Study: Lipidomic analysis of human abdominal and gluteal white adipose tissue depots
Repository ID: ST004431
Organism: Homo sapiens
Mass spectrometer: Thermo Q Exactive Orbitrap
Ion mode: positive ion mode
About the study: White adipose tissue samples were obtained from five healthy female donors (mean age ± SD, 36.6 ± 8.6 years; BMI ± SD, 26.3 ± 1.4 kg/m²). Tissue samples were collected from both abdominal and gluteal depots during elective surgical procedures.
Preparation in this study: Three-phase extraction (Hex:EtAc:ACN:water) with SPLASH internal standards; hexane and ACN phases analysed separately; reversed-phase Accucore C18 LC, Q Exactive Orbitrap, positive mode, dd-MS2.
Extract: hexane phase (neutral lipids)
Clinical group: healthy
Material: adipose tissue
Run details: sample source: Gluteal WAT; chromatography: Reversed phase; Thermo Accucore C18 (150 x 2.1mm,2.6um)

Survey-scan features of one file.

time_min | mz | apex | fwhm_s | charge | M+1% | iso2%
21.97 | 424.3638 | 4.3e5 | 124 | - | - | -
22.01 | 884.7653 | 1.2e6 | 39 | - | - | -
22.01 | 940.8324 | 1.2e6 | 24 | 1 | 72 | -
22.01 | 580.5381 | 8.5e5 | 13 | - | - | -
22.01 | 313.2738 | 7.0e5 | 60 | - | - | -
22.01 | 817.7650 | 5.3e5 | 18 | - | - | -
22.06 | 978.8490 | 8.2e5 | 21 | 1 | 82 | -
22.10 | 845.7009 | 1.3e6 | 16 | 1 | 64 | -
22.10 | 821.7433 | 1.0e6 | 406 | - | - | -
22.10 | 780.7443 | 9.3e5 | 13 | - | - | -
22.10 | 617.5508 | 7.0e5 | 24 | - | - | -
22.10 | 840.7537 | 5.6e5 | 26 | - | - | -
22.10 | 596.4378 | 4.6e5 | 232 | - | - | -
22.10 | 284.2948 | 3.2e5 | 31 | - | - | -
22.10 | 819.7293 | 2.9e5 | 26 | - | - | -
22.15 | 959.8046 | 9.2e5 | 13 | 1 | 61 | -
22.15 | 535.5096 | 8.5e5 | 21 | 1 | 51 | -
22.15 | 589.5203 | 5.6e5 | 21 | - | - | -
22.15 | 975.7628 | 4.3e5 | 10 | - | - | -
22.15 | 772.5444 | 2.4e5 | 18 | - | - | -
22.19 | 468.3903 | 5.3e5 | 31 | - | - | -
22.19 | 561.5249 | 4.5e5 | 24 | - | - | -
22.19 | 1006.8808 | 4.4e5 | 37 | - | - | -
22.19 | 898.8214 | 4.3e5 | 26 | - | - | -
22.19 | 843.7786 | 2.8e5 | 13 | - | - | -
22.23 | 565.5201 | 1.4e6 | 31 | 1 | 43 | -
22.23 | 933.7886 | 1.3e6 | 24 | 1 | 55 | -
22.23 | 968.8642 | 9.3e5 | 24 | 1 | 74 | -
22.23 | 791.7522 | 7.6e5 | 10 | - | - | -
22.23 | 312.3628 | 7.2e5 | 643 | - | - | -
22.23 | 796.7391 | 6.8e5 | 42 | - | - | -
22.23 | 509.4937 | 6.6e5 | 21 | - | - | -
22.23 | 794.7239 | 6.4e5 | 574 | 1 | 62 | -
22.23 | 378.2489 | 5.4e5 | 162 | - | - | -
22.23 | 939.8570 | 4.8e5 | 18 | - | - | -
22.23 | 766.6567 | 3.4e5 | 29 | - | - | -
22.23 | 537.4886 | 3.3e5 | 10 | - | - | -
22.23 | 611.5446 | 2.9e5 | 26 | - | - | -
22.28 | 537.5243 | 7.6e5 | 21 | 1 | 44 | -
22.28 | 872.8091 | 6.9e5 | 16 | - | - | -
